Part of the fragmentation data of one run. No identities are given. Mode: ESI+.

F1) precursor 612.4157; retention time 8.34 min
mass/charge & height % \\
283.260 & 5 \\
284.266 & 4 \\
609.348 & 19 \\
609.428 & 6 \\
609.901 & 5 \\
610.358 & 4 \\
612.419 & 100 \\

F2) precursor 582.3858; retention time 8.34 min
mass/charge & height % \\
234.994 & 6 \\
558.016 & 6 \\
582.387 & 100 \\

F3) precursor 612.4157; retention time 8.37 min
mass/charge & height % \\
283.266 & 4 \\
317.169 & 2 \\
609.339 & 8 \\
609.922 & 2 \\
610.348 & 3 \\
610.600 & 1 \\
612.417 & 100 \\

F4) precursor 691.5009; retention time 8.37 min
mass/charge & height % \\
689.454 & 6 \\
691.499 & 100 \\

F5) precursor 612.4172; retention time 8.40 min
mass/charge & height % \\
283.264 & 2 \\
317.174 & 1 \\
609.345 & 6 \\
609.849 & 1 \\
610.345 & 3 \\
610.395 & 1 \\
612.416 & 100 \\

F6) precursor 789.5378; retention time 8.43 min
mass/charge & height % \\
184.073 & 6 \\
786.537 & 2 \\
787.426 & 2 \\
787.543 & 3 \\
787.940 & 1 \\
789.539 & 100 \\

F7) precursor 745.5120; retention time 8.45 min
mass/charge & height % \\
742.447 & 2 \\
743.503 & 2 \\
745.511 & 100 \\

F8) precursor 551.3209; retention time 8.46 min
mass/charge & height % \\
184.888 & 2 \\
421.185 & 3 \\
449.252 & 21 \\
450.254 & 6 \\
451.270 & 5 \\
477.248 & 13 \\
478.254 & 4 \\
495.260 & 7 \\
519.308 & 6 \\
549.304 & 4 \\
551.320 & 100 \\

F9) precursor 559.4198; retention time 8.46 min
mass/charge & height % \\
519.318 & 7 \\
520.304 & 5 \\
557.396 & 5 \\
559.421 & 100 \\

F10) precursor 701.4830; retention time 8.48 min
mass/charge & height % \\
151.110 & 1 \\
184.073 & 9 \\
380.745 & 1 \\
699.354 & 1 \\
701.485 & 100 \\

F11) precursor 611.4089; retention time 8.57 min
mass/charge & height % \\
200.954 & 3 \\
283.271 & 3 \\
327.227 & 8 \\
608.407 & 3 \\
609.342 & 27 \\
609.410 & 7 \\
611.406 & 100 \\

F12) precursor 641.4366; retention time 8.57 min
mass/charge & height % \\
283.264 & 3 \\
305.163 & 4 \\
311.296 & 3 \\
337.108 & 2 \\
638.936 & 2 \\
639.318 & 2 \\
639.413 & 2 \\
639.450 & 3 \\
641.436 & 100 \\

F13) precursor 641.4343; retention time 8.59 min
mass/charge & height % \\
283.267 & 2 \\
284.270 & 1 \\
311.296 & 1 \\
638.410 & 1 \\
638.617 & 1 \\
639.374 & 1 \\
641.436 & 100 \\

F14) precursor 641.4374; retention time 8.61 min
mass/charge & height % \\
283.264 & 1 \\
311.291 & 1 \\
639.424 & 1 \\
641.435 & 100 \\

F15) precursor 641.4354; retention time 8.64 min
mass/charge & height % \\
283.263 & 1 \\
305.145 & 1 \\
311.298 & 1 \\
639.440 & 1 \\
641.436 & 100 \\

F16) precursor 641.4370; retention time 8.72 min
mass/charge & height % \\
184.890 & 3 \\
311.293 & 8 \\
638.608 & 4 \\
638.920 & 4 \\
641.434 & 100 \\

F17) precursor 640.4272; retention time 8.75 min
mass/charge & height % \\
283.262 & 3 \\
311.297 & 3 \\
637.436 & 2 \\
638.604 & 3 \\
640.429 & 100 \\

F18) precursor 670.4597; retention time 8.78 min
mass/charge & height % \\
667.396 & 4 \\
667.514 & 3 \\
668.619 & 2 \\
670.456 & 100 \\

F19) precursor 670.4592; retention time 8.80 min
mass/charge & height % \\
311.296 & 1 \\
667.415 & 1 \\
668.446 & 1 \\
668.524 & 1 \\
670.458 & 100 \\

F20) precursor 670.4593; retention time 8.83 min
mass/charge & height % \\
311.291 & 1 \\
670.460 & 100 \\

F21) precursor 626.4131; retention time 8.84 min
mass/charge & height % \\
393.975 & 3 \\
394.977 & 2 \\
416.973 & 2 \\
476.999 & 2 \\
477.993 & 2 \\
478.991 & 3 \\
540.006 & 3 \\
541.009 & 16 \\
542.019 & 3 \\
559.028 & 4 \\
623.035 & 100 \\
624.038 & 22 \\
626.414 & 20 \\

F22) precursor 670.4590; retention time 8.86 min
mass/charge & height % \\
407.208 & 1 \\
667.464 & 1 \\
667.508 & 1 \\
670.459 & 100 \\

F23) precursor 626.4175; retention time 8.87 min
mass/charge & height % \\
331.957 & 2 \\
351.956 & 3 \\
456.990 & 3 \\
477.001 & 2 \\
478.998 & 6 \\
541.011 & 9 \\
542.018 & 3 \\
559.024 & 4 \\
603.412 & 2 \\
622.034 & 3 \\
623.035 & 100 \\
624.038 & 27 \\
626.411 & 11 \\

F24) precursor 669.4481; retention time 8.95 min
mass/charge & height % \\
311.300 & 2 \\
312.302 & 2 \\
338.103 & 2 \\
666.497 & 3 \\
667.097 & 2 \\
667.402 & 3 \\
667.538 & 2 \\
669.451 & 100 \\

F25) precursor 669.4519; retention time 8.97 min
mass/charge & height % \\
311.291 & 5 \\
666.490 & 2 \\
666.642 & 3 \\
666.745 & 3 \\
667.063 & 2 \\
669.450 & 100 \\

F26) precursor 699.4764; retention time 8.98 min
mass/charge & height % \\
184.072 & 3 \\
337.098 & 2 \\
699.478 & 100 \\

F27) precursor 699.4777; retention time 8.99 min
mass/charge & height % \\
184.074 & 4 \\
697.480 & 1 \\
697.525 & 1 \\
699.478 & 100 \\

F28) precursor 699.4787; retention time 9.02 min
mass/charge & height % \\
184.072 & 3 \\
697.476 & 1 \\
699.479 & 100 \\

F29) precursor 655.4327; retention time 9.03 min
mass/charge & height % \\
632.426 & 16 \\
632.934 & 5 \\
652.934 & 7 \\
653.444 & 6 \\
653.487 & 5 \\
655.433 & 100 \\

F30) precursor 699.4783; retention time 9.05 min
mass/charge & height % \\
184.072 & 2 \\
699.479 & 100 \\

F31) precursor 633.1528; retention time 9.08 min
mass/charge & height % \\
184.893 & 1 \\
224.061 & 1 \\
225.037 & 1 \\
225.062 & 1 \\
283.049 & 1 \\
301.065 & 1 \\
343.017 & 1 \\
355.073 & 2 \\
356.071 & 2 \\
357.067 & 3 \\
358.068 & 1 \\
373.105 & 1 \\
631.474 & 1 \\
633.153 & 100 \\

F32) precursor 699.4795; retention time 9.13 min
mass/charge & height % \\
184.071 & 4 \\
389.247 & 1 \\
699.478 & 100 \\

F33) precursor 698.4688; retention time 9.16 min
mass/charge & height % \\
184.075 & 6 \\
447.295 & 2 \\
698.470 & 100 \\

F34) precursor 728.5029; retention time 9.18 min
mass/charge & height % \\
338.114 & 2 \\
542.489 & 3 \\
724.969 & 16 \\
725.157 & 2 \\
725.471 & 11 \\
725.841 & 2 \\
725.987 & 4 \\
726.166 & 2 \\
728.500 & 100 \\

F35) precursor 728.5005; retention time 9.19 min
mass/charge & height % \\
184.073 & 1 \\
724.973 & 8 \\
725.455 & 3 \\
725.497 & 2 \\
725.835 & 3 \\
725.986 & 2 \\
726.194 & 2 \\
726.485 & 2 \\
728.501 & 100 \\

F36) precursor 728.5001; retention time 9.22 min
mass/charge & height % \\
184.887 & 1 \\
658.426 & 1 \\
724.972 & 2 \\
725.483 & 2 \\
725.570 & 1 \\
725.836 & 1 \\
726.475 & 1 \\
728.499 & 100 \\

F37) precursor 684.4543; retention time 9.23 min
mass/charge & height % \\
184.887 & 5 \\
661.455 & 4 \\
661.963 & 7 \\
680.949 & 24 \\
681.442 & 25 \\
681.532 & 4 \\
681.935 & 9 \\
682.469 & 4 \\
684.452 & 100 \\

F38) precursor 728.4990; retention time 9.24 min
mass/charge & height % \\
725.501 & 1 \\
725.829 & 1 \\
728.500 & 100 \\

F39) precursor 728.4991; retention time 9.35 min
mass/charge & height % \\
117.091 & 1 \\
184.074 & 3 \\
184.886 & 2 \\
725.397 & 2 \\
725.497 & 7 \\
725.833 & 4 \\
726.167 & 7 \\
726.490 & 4 \\
726.849 & 1 \\
726.984 & 2 \\
728.499 & 100 \\

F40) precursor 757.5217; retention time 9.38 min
mass/charge & height % \\
184.072 & 25 \\
757.521 & 100 \\

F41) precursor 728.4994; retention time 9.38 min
mass/charge & height % \\
184.074 & 8 \\
725.405 & 4 \\
725.492 & 12 \\
725.830 & 39 \\
726.169 & 9 \\
726.494 & 16 \\
726.561 & 5 \\
726.987 & 7 \\
728.496 & 100 \\

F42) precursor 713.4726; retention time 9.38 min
mass/charge & height % \\
115.076 & 4 \\
117.089 & 4 \\
621.426 & 4 \\
709.959 & 4 \\
713.478 & 100 \\

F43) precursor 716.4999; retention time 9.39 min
mass/charge & height % \\
115.077 & 6 \\
184.074 & 6 \\
337.112 & 3 \\
387.229 & 3 \\
690.972 & 8 \\
691.481 & 4 \\
713.478 & 100 \\
713.977 & 85 \\
714.479 & 40 \\
714.981 & 11 \\

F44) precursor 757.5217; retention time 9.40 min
mass/charge & height % \\
184.074 & 5 \\
184.892 & 1 \\
185.081 & 1 \\
447.295 & 1 \\
754.551 & 1 \\
757.522 & 100 \\

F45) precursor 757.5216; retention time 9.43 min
mass/charge & height % \\
184.074 & 3 \\
757.521 & 100 \\

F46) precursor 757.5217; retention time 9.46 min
mass/charge & height % \\
184.072 & 2 \\
757.521 & 100 \\

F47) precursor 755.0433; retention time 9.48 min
mass/charge & height % \\
117.089 & 30 \\
175.134 & 14 \\
184.073 & 100 \\
389.250 & 21 \\
447.292 & 14 \\
751.449 & 15 \\

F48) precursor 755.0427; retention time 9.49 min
mass/charge & height % \\
99.081 & 18 \\
117.090 & 15 \\
184.074 & 100 \\
186.123 & 18 \\
389.246 & 17 \\
447.292 & 16 \\
505.331 & 18 \\
621.416 & 15 \\
737.501 & 15 \\
747.024 & 15 \\
750.074 & 20 \\

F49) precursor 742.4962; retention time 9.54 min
mass/charge & height % \\
115.074 & 25 \\
117.089 & 8 \\
284.826 & 7 \\
387.234 & 9 \\
389.251 & 12 \\
447.293 & 11 \\
503.312 & 7 \\
505.343 & 9 \\
563.386 & 9 \\
603.536 & 9 \\
604.539 & 7 \\
621.423 & 9 \\
677.456 & 9 \\
742.499 & 100 \\

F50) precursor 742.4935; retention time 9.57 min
mass/charge & height % \\
115.075 & 4 \\
311.178 & 3 \\
387.234 & 7 \\
503.309 & 3 \\
603.542 & 6 \\
719.489 & 6 \\
720.001 & 3 \\
742.498 & 100 \\

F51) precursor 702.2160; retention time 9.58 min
mass/charge & height % \\
184.076 & 21 \\
223.063 & 41 \\
225.043 & 18 \\
281.052 & 29 \\
285.007 & 25 \\
299.062 & 27 \\
339.290 & 45 \\
341.016 & 31 \\
355.069 & 100 \\
356.071 & 41 \\
357.068 & 21 \\
359.026 & 20 \\
371.102 & 26 \\
429.086 & 21 \\

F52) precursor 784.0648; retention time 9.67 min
mass/charge & height % \\
117.092 & 17 \\
157.104 & 14 \\
175.132 & 17 \\
184.073 & 100 \\
215.150 & 10 \\
284.814 & 16 \\
505.338 & 10 \\
621.427 & 16 \\
729.063 & 10 \\
782.181 & 12 \\

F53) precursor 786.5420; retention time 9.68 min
mass/charge & height % \\
184.074 & 2 \\
786.542 & 100 \\

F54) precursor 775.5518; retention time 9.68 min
mass/charge & height % \\
99.079 & 38 \\
115.074 & 41 \\
117.090 & 89 \\
157.103 & 42 \\
175.132 & 68 \\
331.208 & 36 \\
389.254 & 82 \\
447.294 & 100 \\
448.300 & 35 \\
505.333 & 72 \\
563.376 & 55 \\
621.417 & 77 \\
679.463 & 57 \\
737.505 & 53 \\

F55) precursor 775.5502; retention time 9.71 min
mass/charge & height % \\
115.074 & 31 \\
117.091 & 87 \\
175.131 & 70 \\
186.124 & 41 \\
233.173 & 59 \\
389.252 & 100 \\
445.279 & 46 \\
447.292 & 92 \\
505.336 & 71 \\
563.378 & 63 \\
621.420 & 62 \\
679.464 & 57 \\
737.504 & 42 \\
772.028 & 30 \\

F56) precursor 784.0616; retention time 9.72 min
mass/charge & height % \\
184.073 & 100 \\
284.809 & 14 \\
285.812 & 11 \\
342.772 & 10 \\
563.385 & 10 \\
719.489 & 13 \\
725.497 & 16 \\
725.844 & 10 \\
738.496 & 10 \\
782.190 & 14 \\

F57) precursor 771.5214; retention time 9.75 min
mass/charge & height % \\
115.074 & 8 \\
117.089 & 4 \\
331.204 & 4 \\
371.245 & 4 \\
387.232 & 7 \\
389.252 & 10 \\
445.280 & 5 \\
447.297 & 6 \\
505.332 & 7 \\
561.366 & 4 \\
563.388 & 7 \\
621.425 & 8 \\
679.458 & 7 \\
771.518 & 100 \\

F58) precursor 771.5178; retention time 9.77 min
mass/charge & height % \\
99.081 & 4 \\
115.077 & 4 \\
117.090 & 9 \\
184.072 & 6 \\
233.176 & 4 \\
389.253 & 3 \\
445.283 & 5 \\
447.293 & 9 \\
448.301 & 3 \\
621.428 & 4 \\
679.466 & 5 \\
749.015 & 4 \\
769.504 & 4 \\
771.517 & 100 \\

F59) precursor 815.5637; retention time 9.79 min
mass/charge & height % \\
184.071 & 4 \\
813.561 & 1 \\
815.563 & 100 \\

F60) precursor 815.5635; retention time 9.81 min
mass/charge & height % \\
337.108 & 1 \\
815.563 & 100 \\

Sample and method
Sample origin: Homo sapiens
Instrument: maXis
Preparation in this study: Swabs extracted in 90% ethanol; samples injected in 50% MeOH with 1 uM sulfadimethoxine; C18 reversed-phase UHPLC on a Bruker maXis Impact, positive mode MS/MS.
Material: vaginal swab
Treatment: after probiotic supplement
Method: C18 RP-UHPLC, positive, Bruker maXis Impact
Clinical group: pregnant
Study: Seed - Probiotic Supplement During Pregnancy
